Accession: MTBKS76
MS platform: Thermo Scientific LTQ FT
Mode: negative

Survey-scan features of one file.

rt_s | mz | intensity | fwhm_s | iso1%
1972 | 655.232 | 1.7e3 | 18 | -
1972 | 829.324 | 1.6e3 | 179 | -
1972 | 1017.457 | 1.5e3 | 15 | -
1972 | 701.238 | 1.1e3 | 18 | -
1974 | 565.158 | 1.9e3 | 17 | -
1974 | 792.283 | 1.6e3 | 33 | -
1974 | 1215.689 | 1.6e3 | 36 | -
1974 | 1149.707 | 1.3e3 | 22 | -
1976 | 1236.511 | 7.3e3 | 8 | 52
1976 | 728.387 | 2.7e3 | 1016 | -
1976 | 1350.493 | 2.3e3 | 10 | -
1976 | 1182.569 | 1.9e3 | 17 | -
1976 | 457.209 | 1.5e3 | 20 | -
1976 | 207.051 | 9.8e2 | 19 | -
1977 | 1210.509 | 9.4e3 | 12 | 56
1977 | 1196.575 | 6.9e3 | 10 | 60
1977 | 1394.504 | 6.3e3 | 8 | 72
1977 | 1455.651 | 4.6e3 | 6 | 72
1977 | 1204.516 | 4.3e3 | 12 | -
1977 | 1169.538 | 4.2e3 | 12 | 43
1977 | 1252.479 | 3.6e3 | 10 | -
1977 | 1174.530 | 3.0e3 | 8 | -
1977 | 1194.562 | 2.3e3 | 10 | -
1977 | 180.973 | 2.0e3 | 237 | -
1977 | 945.323 | 1.0e3 | 38 | -
1977 | 715.225 | 9.9e2 | 138 | -
1977 | 161.960 | 7.3e2 | 23 | -
1979 | 1213.681 | 4.5e3 | 245 | 67
1979 | 723.291 | 3.1e3 | 14 | -
1979 | 1319.658 | 2.4e3 | 54 | 70
1979 | 1322.659 | 2.0e3 | 25 | -
1979 | 867.300 | 1.3e3 | 226 | -
1979 | 911.251 | 1.1e3 | 25 | -
1981 | 162.954 | 4.6e3 | 96 | -
1981 | 222.956 | 3.5e3 | 901 | -
1981 | 481.176 | 1.7e3 | 22 | -
1981 | 548.215 | 1.5e3 | 23 | -
1981 | 878.337 | 1.2e3 | 77 | -
1989 | 501.235 | 2.1e3 | 13 | -
1989 | 660.294 | 1.7e3 | 11 | -
1992 | 413.182 | 6.1e3 | 18 | 21
1992 | 1033.284 | 2.6e3 | 13 | -
1992 | 525.160 | 1.7e3 | 16 | -
1992 | 457.172 | 1.6e3 | 18 | -
1992 | 963.280 | 1.3e3 | 13 | -
1992 | 636.268 | 1.2e3 | 11 | -
1994 | 1211.576 | 4.7e3 | 11 | 54
1994 | 427.198 | 1.4e3 | 11 | -
1994 | 677.143 | 1.1e3 | 13 | -
1994 | 789.355 | 1.1e3 | 24 | -
1997 | 1155.568 | 9.9e3 | 13 | 37
1997 | 563.178 | 9.0e2 | 16 | -
1999 | 1389.624 | 9.4e3 | 13 | 67
1999 | 717.310 | 7.6e3 | 13 | 79
1999 | 1343.618 | 4.9e3 | 13 | 61
1999 | 917.192 | 1.5e3 | 21 | -
1999 | 1137.665 | 9.5e2 | 101 | -
1999 | 572.066 | 9.1e2 | 92 | -
1999 | 1181.614 | 7.3e2 | 50 | -
2002 | 705.336 | 7.2e3 | 13 | 38
2002 | 1031.234 | 4.4e3 | 13 | 42
2002 | 939.222 | 2.5e3 | 16 | 62
2002 | 631.263 | 2.1e3 | 19 | -
2002 | 1137.210 | 2.0e3 | 11 | -
2002 | 953.215 | 1.7e3 | 11 | -
2002 | 716.257 | 1.4e3 | 13 | -
2002 | 670.252 | 1.1e3 | 13 | -
2002 | 945.325 | 8.3e2 | 16 | 67
2002 | 524.882 | 7.9e2 | 29 | -
2002 | 857.319 | 7.5e2 | 92 | -
2002 | 302.924 | 7.4e2 | 29 | -
2004 | 429.178 | 1.1e3 | 16 | -
2007 | 753.301 | 6.7e3 | 19 | 41
2007 | 549.199 | 1.6e3 | 16 | -
2007 | 721.275 | 1.1e3 | 11 | -
2010 | 932.258 | 1.1e3 | 26 | -
2010 | 534.235 | 1.0e3 | 14 | -
2013 | 1166.530 | 6.3e3 | 14 | 56
2013 | 1094.545 | 1.5e3 | 14 | -
2013 | 224.763 | 1.0e3 | 84 | -
2013 | 821.286 | 1.0e3 | 11 | -
2013 | 901.353 | 9.5e2 | 29 | -
2013 | 463.915 | 7.8e2 | 29 | -
2015 | 416.908 | 1.8e3 | 291 | -
2015 | 532.896 | 7.7e2 | 11 | -
2018 | 607.205 | 1.0e4 | 18 | 30
2018 | 563.215 | 3.3e3 | 18 | 32
2018 | 675.193 | 1.7e3 | 18 | -
2018 | 463.256 | 1.1e3 | 44 | -
2018 | 827.297 | 1.0e3 | 15 | -
2018 | 961.266 | 9.4e2 | 10 | -
2021 | 740.313 | 9.3e3 | 18 | 68
2021 | 887.229 | 2.6e3 | 13 | -
2021 | 673.242 | 1.2e3 | 28 | -
2021 | 1101.693 | 9.9e2 | 37 | -
2021 | 528.902 | 8.7e2 | 96 | -
2021 | 457.208 | 7.8e2 | 31 | -
2023 | 985.447 | 6.3e3 | 12 | 42
2023 | 1389.624 | 6.0e3 | 15 | 60
2023 | 1088.534 | 5.6e3 | 12 | 59
2023 | 1169.442 | 5.0e3 | 12 | 56
2023 | 717.310 | 3.0e3 | 15 | 81
2023 | 565.194 | 2.8e3 | 18 | -
2023 | 1085.444 | 2.7e3 | 12 | -
2023 | 1191.425 | 2.5e3 | 12 | 51
2023 | 1079.429 | 2.2e3 | 10 | -
2023 | 1145.622 | 1.3e3 | 34 | -
2023 | 971.452 | 9.5e2 | 10 | -
2023 | 774.809 | 8.9e2 | 12 | -
2025 | 537.102 | 1.2e3 | 18 | -
2025 | 605.122 | 1.2e3 | 18 | -
2025 | 1005.288 | 7.6e2 | 52 | -
2028 | 385.151 | 9.3e3 | 18 | 22
2028 | 516.124 | 2.2e3 | 44 | -
2028 | 453.139 | 1.6e3 | 20 | -
2028 | 353.088 | 1.4e3 | 23 | -
2028 | 222.765 | 1.3e3 | 99 | -
2028 | 607.118 | 1.0e3 | 18 | -
2030 | 507.282 | 2.3e3 | 10 | -
2030 | 1229.146 | 1.4e3 | 15 | -
2030 | 1229.479 | 1.3e3 | 10 | -
2030 | 732.816 | 9.9e2 | 31 | -
2030 | 1229.814 | 9.5e2 | 13 | -
2033 | 460.914 | 3.3e3 | 224 | -
2033 | 1373.639 | 8.1e2 | 18 | -
2033 | 654.023 | 7.4e2 | 18 | -
2033 | 1179.612 | 7.3e2 | 92 | -
2036 | 791.279 | 2.5e3 | 26 | 32
2038 | 665.211 | 1.8e3 | 16 | 39
2038 | 1052.296 | 8.0e2 | 60 | -
2038 | 1131.675 | 7.4e2 | 29 | -
2041 | 779.317 | 7.8e3 | 19 | 46
2041 | 289.950 | 9.7e2 | 101 | -
2041 | 793.296 | 8.5e2 | 19 | -
2044 | 579.173 | 3.0e3 | 19 | 34
2044 | 548.215 | 2.8e3 | 24 | 41
2044 | 395.112 | 2.5e3 | 461 | -
2044 | 752.311 | 2.0e3 | 26 | -
2044 | 594.220 | 1.6e3 | 16 | -
2044 | 806.297 | 1.2e3 | 26 | -
2044 | 731.280 | 1.1e3 | 11 | -
2044 | 533.168 | 9.3e2 | 21 | -
2047 | 881.369 | 1.9e3 | 13 | -
2047 | 287.953 | 1.5e3 | 403 | -
2047 | 278.918 | 1.2e3 | 253 | -
2047 | 663.195 | 7.8e2 | 13 | -
2049 | 1341.598 | 5.5e3 | 11 | 66
2049 | 1455.596 | 3.9e3 | 11 | 72
2049 | 953.237 | 2.2e3 | 13 | 55
2049 | 750.296 | 1.8e3 | 11 | -
2049 | 732.313 | 1.7e3 | 13 | -
2049 | 448.117 | 1.2e3 | 277 | -
2049 | 607.299 | 1.2e3 | 13 | -
2049 | 534.235 | 1.1e3 | 11 | -
2049 | 949.305 | 7.7e2 | 31 | -
2052 | 1421.650 | 1.0e3 | 21 | -
2052 | 721.274 | 8.8e2 | 21 | -
2054 | 737.325 | 4.5e3 | 29 | 26
2054 | 1209.558 | 4.3e3 | 13 | -
2054 | 705.335 | 3.2e3 | 10 | -
2054 | 753.299 | 2.8e3 | 13 | 49
2054 | 623.163 | 1.7e3 | 18 | -
2054 | 710.318 | 1.0e3 | 18 | -
2057 | 162.954 | 4.3e3 | 104 | -
2057 | 1035.505 | 4.2e3 | 10 | 56
2057 | 1375.643 | 3.2e3 | 13 | 69
2057 | 1041.643 | 2.9e3 | 220 | -
2057 | 767.316 | 2.3e3 | 18 | 59
2057 | 687.317 | 1.9e3 | 18 | 75
2057 | 208.063 | 8.5e2 | 21 | -
2057 | 973.375 | 8.4e2 | 18 | -
2057 | 728.309 | 8.4e2 | 13 | -
2057 | 830.322 | 7.5e2 | 23 | -
2059 | 1392.637 | 9.2e3 | 15 | -
2059 | 723.290 | 2.0e3 | 21 | 57
2059 | 752.812 | 1.7e3 | 15 | -
2059 | 947.249 | 1.5e3 | 10 | -
2059 | 820.305 | 1.4e3 | 18 | 94
2059 | 1257.581 | 1.2e3 | 15 | -
2059 | 806.800 | 1.2e3 | 26 | -
2059 | 424.922 | 7.8e2 | 99 | -
2062 | 1344.615 | 8.6e3 | 29 | -
2062 | 1457.612 | 4.7e3 | 23 | 65
2065 | 745.273 | 6.3e3 | 18 | 28
2065 | 350.918 | 2.7e3 | 290 | -
2067 | 1090.548 | 8.5e3 | 13 | 57
2070 | 1240.601 | 2.9e3 | 16 | 55
2070 | 775.284 | 1.7e3 | 18 | -
2070 | 406.061 | 1.2e3 | 108 | -
2070 | 1158.535 | 1.2e3 | 11 | -
2072 | 387.166 | 1.7e3 | 13 | -
2072 | 276.921 | 1.2e3 | 160 | -
2075 | 705.335 | 5.2e3 | 13 | 28
2075 | 805.345 | 1.0e3 | 16 | -
2078 | 386.125 | 1.8e3 | 15 | -
2078 | 735.214 | 1.4e3 | 15 | -
2078 | 658.043 | 1.1e3 | 215 | -
2078 | 396.104 | 9.4e2 | 42 | -
2080 | 568.073 | 7.8e3 | 1021 | -
2080 | 807.305 | 2.2e3 | 16 | 68
